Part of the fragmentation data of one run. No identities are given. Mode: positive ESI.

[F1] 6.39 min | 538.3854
ion 100.0965: 5
ion 100.1141: 12
ion 137.1272: 7
ion 155.1476: 5
ion 211.1172: 4
ion 211.1443: 8
ion 212.1437: 4
ion 237.1915: 3
ion 282.2428: 7
ion 365.2793: 27
ion 366.2818: 8
ion 367.2867: 5
ion 373.2136: 5
ion 393.7188: 5
ion 478.3629: 100
ion 479.3209: 4
ion 479.3663: 36
ion 480.3710: 8

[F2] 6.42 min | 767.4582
ion 211.1429: 10
ion 282.2421: 28
ion 283.2459: 6
ion 365.2780: 58
ion 366.2821: 14
ion 393.7199: 33
ion 394.2196: 20
ion 478.3617: 85
ion 479.3651: 33
ion 480.3680: 8
ion 538.3834: 100
ion 539.3873: 30
ion 540.3918: 11
ion 673.4128: 26
ion 674.4174: 8
ion 710.4453: 18
ion 711.4482: 9
ion 767.4600: 9

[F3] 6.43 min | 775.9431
ion 238.0016: 5
ion 353.1690: 7
ion 401.2099: 5
ion 402.1961: 8
ion 478.3497: 6
ion 614.4102: 6
ion 645.3348: 6
ion 673.4140: 5
ion 674.4124: 6
ion 675.4207: 7
ion 711.4625: 6
ion 712.4536: 5
ion 771.4695: 23
ion 772.4742: 100
ion 773.4776: 34

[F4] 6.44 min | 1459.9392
ion 282.2455: 6
ion 365.2771: 5
ion 478.3612: 16
ion 496.3713: 10
ion 538.3701: 6
ion 712.3904: 10
ion 712.4632: 100
ion 713.4660: 78
ion 714.4662: 13
ion 715.4603: 6
ion 770.4028: 8
ion 770.4673: 89
ion 771.4030: 11
ion 771.4672: 59
ion 772.4747: 19
ion 773.4941: 8

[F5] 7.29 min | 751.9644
ion 211.1436: 7
ion 282.2412: 36
ion 283.2464: 9
ion 308.1974: 7
ion 330.1770: 7
ion 365.2777: 56
ion 366.2833: 13
ion 385.7224: 15
ion 386.2263: 12
ion 450.3635: 7
ion 478.3630: 79
ion 479.3666: 24
ion 538.3853: 100
ion 539.3866: 41
ion 540.3883: 5
ion 694.4512: 36
ion 695.4556: 13
ion 732.4905: 9

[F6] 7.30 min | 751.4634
ion 211.1410: 8
ion 282.2411: 43
ion 283.2453: 9
ion 308.1956: 9
ion 330.1779: 12
ion 365.2774: 63
ion 366.2815: 14
ion 385.7249: 18
ion 450.3682: 8
ion 478.3626: 89
ion 479.3644: 33
ion 480.3682: 13
ion 538.3833: 100
ion 539.3882: 44
ion 540.3926: 8
ion 694.4506: 61
ion 695.4518: 25
ion 733.4825: 8

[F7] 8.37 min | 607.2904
ion 311.1750: 6
ion 433.2106: 9
ion 447.2214: 10
ion 459.2159: 5
ion 461.2251: 6
ion 505.2498: 7
ion 533.2509: 51
ion 534.2536: 12
ion 535.2726: 15
ion 536.2653: 6
ion 578.2417: 6
ion 607.2873: 100

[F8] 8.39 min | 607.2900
ion 327.2315: 5
ion 434.2516: 6
ion 447.2080: 8
ion 448.2152: 5
ion 460.2310: 12
ion 461.2328: 8
ion 505.2248: 11
ion 506.2239: 12
ion 519.2220: 5
ion 533.2546: 43
ion 534.2554: 26
ion 535.2646: 47
ion 536.2703: 12
ion 537.2762: 11
ion 578.2675: 6
ion 592.2663: 9
ion 607.2904: 100

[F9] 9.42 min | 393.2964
ion 149.0222: 79
ion 149.0665: 9
ion 150.0249: 21
ion 167.0342: 14
ion 391.0711: 5
ion 391.2761: 10
ion 393.2952: 100

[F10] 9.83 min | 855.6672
ion 125.0794: 7
ion 141.1272: 9
ion 155.1042: 12
ion 217.1900: 8
ion 291.1911: 29
ion 292.1987: 10
ion 293.2040: 9
ion 580.2483: 8
ion 585.4461: 19
ion 586.4573: 9
ion 587.4627: 22
ion 588.4645: 12
ion 599.4206: 11
ion 600.3937: 8
ion 601.4413: 7
ion 800.6880: 10
ion 853.6484: 17
ion 855.6639: 100

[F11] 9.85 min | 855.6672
ion 137.0874: 6
ion 137.1294: 7
ion 138.1317: 6
ion 142.9333: 7
ion 155.1059: 14
ion 224.2116: 6
ion 251.2005: 10
ion 291.1908: 46
ion 292.1971: 12
ion 559.4434: 8
ion 585.4497: 34
ion 586.4456: 13
ion 587.4617: 30
ion 588.4667: 7
ion 597.4141: 9
ion 688.6420: 7
ion 853.6487: 30
ion 855.6679: 100

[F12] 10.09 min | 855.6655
ion 156.1088: 10
ion 251.2001: 8
ion 252.1996: 11
ion 291.1559: 7
ion 291.1926: 40
ion 293.2062: 8
ion 331.2265: 7
ion 564.4633: 8
ion 585.4525: 43
ion 586.4510: 18
ion 587.4643: 28
ion 588.4476: 9
ion 597.4041: 9
ion 599.4242: 16
ion 799.6753: 8
ion 853.4955: 9
ion 853.6482: 78
ion 855.6667: 100

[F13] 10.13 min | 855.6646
ion 125.0971: 10
ion 205.1935: 7
ion 291.1921: 61
ion 292.1896: 22
ion 331.2263: 14
ion 547.4702: 10
ion 565.4803: 8
ion 585.4462: 63
ion 586.4524: 28
ion 587.4634: 21
ion 588.4650: 19
ion 598.4091: 9
ion 599.4248: 26
ion 601.4491: 10
ion 853.5220: 8
ion 853.6522: 95
ion 853.8888: 9
ion 855.6642: 100

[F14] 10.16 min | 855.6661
ion 137.0362: 7
ion 251.2029: 15
ion 291.1916: 59
ion 292.1966: 20
ion 301.1672: 7
ion 313.2661: 7
ion 563.4694: 6
ion 565.4774: 7
ion 585.4487: 59
ion 586.4481: 25
ion 587.4597: 14
ion 588.4661: 7
ion 597.4140: 14
ion 599.4201: 8
ion 600.4420: 6
ion 853.5612: 12
ion 853.6525: 88
ion 855.6675: 100

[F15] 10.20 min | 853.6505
ion 141.1234: 6
ion 151.1452: 6
ion 155.1008: 6
ion 215.1748: 6
ion 223.2069: 8
ion 251.2024: 7
ion 291.1919: 38
ion 293.2024: 6
ion 331.2224: 8
ion 559.4338: 10
ion 563.4645: 23
ion 564.4665: 15
ion 585.4475: 35
ion 586.4471: 24
ion 587.4688: 15
ion 597.4141: 10
ion 599.4219: 14
ion 853.6537: 100

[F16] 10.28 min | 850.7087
ion 155.1045: 21
ion 167.1072: 24
ion 223.2085: 55
ion 251.1975: 53
ion 291.1928: 79
ion 331.2263: 28
ion 358.1640: 20
ion 559.6535: 26
ion 560.4308: 24
ion 563.4666: 58
ion 564.4670: 32
ion 565.4808: 26
ion 575.4299: 28
ion 585.4492: 100
ion 586.4459: 26
ion 599.4282: 22
ion 831.6737: 20
ion 833.7015: 20

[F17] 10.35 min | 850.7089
ion 179.0816: 17
ion 223.1913: 17
ion 233.1917: 12
ion 251.1965: 32
ion 252.2017: 19
ion 291.1930: 48
ion 292.2010: 20
ion 547.4839: 14
ion 563.4599: 40
ion 564.4626: 24
ion 585.4494: 100
ion 586.4422: 56
ion 587.4739: 18
ion 597.4128: 22
ion 598.4069: 12
ion 808.0066: 26
ion 831.6719: 30
ion 832.6707: 36

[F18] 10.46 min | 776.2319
ion 167.0548: 28
ion 223.0617: 39
ion 225.0435: 21
ion 281.0514: 19
ion 285.0096: 45
ion 299.0626: 100
ion 300.0620: 22
ion 303.0193: 19
ion 355.0682: 78
ion 356.0723: 32
ion 359.0286: 35
ion 360.0264: 19
ion 371.0997: 97
ion 372.1010: 44
ion 373.0859: 21
ion 445.1145: 36
ion 446.1202: 30
ion 503.1062: 19

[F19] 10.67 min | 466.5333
ion 214.2511: 5
ion 242.2836: 19
ion 421.3595: 4
ion 466.5365: 100

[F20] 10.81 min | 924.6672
ion 135.1127: 7
ion 182.9801: 8
ion 379.3310: 9
ion 510.2147: 5
ion 579.3881: 11
ion 623.4111: 97
ion 624.4187: 37
ion 625.4169: 11
ion 789.9789: 9
ion 921.5356: 8
ion 921.5840: 6
ion 922.0129: 56
ion 922.1666: 8
ion 922.5459: 11
ion 922.5687: 7
ion 922.6594: 100
ion 923.0136: 18
ion 924.6697: 23

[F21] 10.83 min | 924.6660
ion 151.1501: 7
ion 330.1753: 10
ion 451.2479: 5
ion 623.3425: 7
ion 623.4106: 100
ion 624.4204: 36
ion 625.4160: 10
ion 921.5143: 5
ion 921.6746: 10
ion 922.0069: 40
ion 922.6581: 87
ion 923.0055: 23
ion 924.6571: 27

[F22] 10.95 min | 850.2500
ion 167.0571: 23
ion 223.0631: 33
ion 225.0427: 19
ion 266.9984: 28
ion 285.0079: 32
ion 299.0596: 61
ion 300.0639: 16
ion 341.0164: 27
ion 355.0699: 70
ion 356.0724: 33
ion 357.0672: 28
ion 359.0262: 48
ion 371.0998: 100
ion 372.1009: 28
ion 429.0891: 17
ion 445.1178: 41
ion 446.1232: 15
ion 447.1200: 16

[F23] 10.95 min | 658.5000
ion 151.0713: 11
ion 161.0600: 21
ion 179.0714: 39
ion 189.0532: 26
ion 197.0818: 10
ion 207.0633: 39
ion 208.0695: 13
ion 225.0771: 100
ion 243.0872: 18
ion 355.2119: 29
ion 377.1931: 22
ion 467.3307: 16
ion 489.3095: 12
ion 544.3622: 21
ion 549.3364: 27
ion 601.4387: 11
ion 656.4829: 33
ion 658.5014: 41

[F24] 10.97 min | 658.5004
ion 161.0609: 19
ion 179.0674: 28
ion 181.0777: 17
ion 189.0537: 15
ion 197.0810: 17
ion 207.0647: 45
ion 225.0743: 100
ion 243.0863: 27
ion 325.0793: 16
ion 355.2101: 41
ion 356.2124: 15
ion 377.1917: 28
ion 467.3310: 57
ion 546.3748: 17
ion 547.3833: 17
ion 601.4450: 33
ion 656.5850: 15
ion 658.4982: 51

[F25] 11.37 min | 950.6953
ion 117.0912: 7
ion 175.1292: 6
ion 185.1176: 8
ion 330.1758: 9
ion 436.3572: 6
ion 471.2498: 7
ion 503.2456: 5
ion 505.2433: 6
ion 537.3849: 7
ion 619.3013: 6
ion 651.3286: 5
ion 651.4471: 53
ion 652.4473: 27
ion 653.4479: 24
ion 697.1306: 7
ion 947.5689: 5
ion 950.6921: 100

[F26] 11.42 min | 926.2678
ion 167.0547: 28
ion 223.0613: 37
ion 225.0450: 19
ion 285.0080: 37
ion 299.0607: 63
ion 300.0638: 37
ion 341.0187: 18
ion 355.0685: 100
ion 356.0715: 36
ion 357.0685: 39
ion 359.0274: 57
ion 360.0277: 24
ion 371.0985: 75
ion 372.0998: 39
ion 373.0840: 33
ion 429.0845: 42
ion 445.1187: 36
ion 446.1212: 19

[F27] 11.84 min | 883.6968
ion 233.2190: 7
ion 280.2376: 9
ion 413.2917: 8
ion 518.8490: 8
ion 531.2397: 45
ion 532.2414: 10
ion 548.2360: 11
ion 549.2459: 27
ion 559.2344: 20
ion 591.2590: 100
ion 592.2555: 14
ion 608.2584: 12
ion 609.2055: 8
ion 609.2687: 48
ion 610.2699: 14
ion 743.9876: 8
ion 881.6766: 23
ion 883.6925: 50

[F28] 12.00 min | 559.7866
ion 267.2685: 7
ion 515.5738: 6
ion 557.7213: 5
ion 559.7867: 100

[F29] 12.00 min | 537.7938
ion 172.1172: 7
ion 281.4263: 19
ion 282.4145: 100
ion 283.3886: 5
ion 283.4164: 10
ion 284.4235: 6
ion 299.4456: 11
ion 300.4563: 5
ion 462.4652: 5
ion 537.7916: 49

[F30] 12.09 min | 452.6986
ion 200.2966: 14
ion 201.3046: 5
ion 228.3403: 30
ion 229.3475: 12
ion 256.3854: 7
ion 284.4307: 5
ion 452.6993: 100

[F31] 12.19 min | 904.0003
ion 460.4481: 15
ion 461.4526: 6
ion 492.4897: 7
ion 503.4866: 15
ion 519.4915: 10
ion 520.4976: 15
ion 521.5048: 9
ion 531.4978: 5
ion 547.5444: 7
ion 575.5436: 7
ion 591.5460: 8
ion 606.5748: 14
ion 607.5815: 7
ion 635.5884: 7
ion 825.9276: 7
ion 885.9864: 21
ion 886.9799: 13
ion 904.0023: 100

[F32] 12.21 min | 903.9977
ion 459.4321: 9
ion 473.4596: 9
ion 487.4849: 7
ion 492.4858: 8
ion 515.4896: 13
ion 516.4991: 13
ion 519.4876: 11
ion 520.4996: 16
ion 575.5386: 35
ion 576.5439: 13
ion 593.5601: 7
ion 601.5688: 8
ion 660.6096: 7
ion 661.6198: 57
ion 662.6232: 25
ion 663.6269: 9
ion 886.9913: 8
ion 904.0001: 100

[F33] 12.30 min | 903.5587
ion 460.2224: 23
ion 515.2438: 17
ion 531.2401: 28
ion 532.2385: 15
ion 559.2330: 32
ion 575.2637: 37
ion 591.2593: 48
ion 592.2615: 29
ion 607.2607: 15
ion 661.2993: 41
ion 662.3055: 18
ion 851.5048: 16
ion 852.5018: 16
ion 883.5397: 26
ion 884.5507: 20
ion 885.5573: 15
ion 901.5476: 83
ion 903.5558: 100

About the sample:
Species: Alcyonacea (coral)
Instrument: maXis 4G
Study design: Extracts of coral samples and some cyanobacterial collections were profiled by LC-MS/MS for a GNPS molecular networking survey.
Preparation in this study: Extracts analysed on a maXis 4G Q-TOF mass spectrometer.
Material: coral extract
Method: maXis 4G, LC-MS/MS
Dataset: SIO coral
Keywords: coral
Accession: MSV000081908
